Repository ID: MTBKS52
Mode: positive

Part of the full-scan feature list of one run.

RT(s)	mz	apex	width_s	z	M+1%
114	261.000	6.1e0	3	-	-
115	171.992	6.1e0	4	-	-
115	205.040	3.4e1	5	-	-
115	186.962	1.6e1	6	-	-
115	158.007	1.2e1	4	-	-
115	113.031	4.1e0	5	-	-
116	205.035	4.3e1	4	-	-
116	130.970	3.0e1	8	-	-
116	145.017	1.4e1	3	-	-
116	230.164	6.1e0	5	-	-
116	102.017	3.0e0	5	-	-
116	141.958	4.1e1	5	-	-
116	169.014	3.0e1	5	-	-
116	129.022	4.1e0	5	-	-
118	297.080	5.1e0	3	-	-
119	650.215	6.1e0	4	-	-
120	137.063	1.3e1	3	-	-
120	115.040	4.7e0	4	-	-
120	114.076	4.1e0	6	-	-
120	241.162	2.7e1	4	-	-
120	100.513	8.1e0	3	-	-
120	210.932	4.1e0	2	-	-
120	147.046	4.1e0	3	-	-
121	229.156	2.5e1	6	-	-
122	116.074	1.8e1	5	-	-
122	102.137	3.0e0	5	-	-
123	149.046	5.1e0	3	-	-
123	111.987	3.0e0	3	-	-
125	160.959	4.1e0	5	-	-
125	112.957	1.1e1	3	-	-
127	169.027	4.1e0	4	-	-
127	517.183	3.0e0	5	-	-
127	171.029	2.2e1	4	-	-
127	149.940	5.1e0	5	-	-
127	145.049	4.1e0	4	-	-
128	156.971	1.0e1	4	-	-
128	159.968	7.1e0	6	-	-
129	241.152	8.1e0	5	-	-
129	112.017	4.1e0	9	-	-
129	130.051	5.1e0	7	-	-
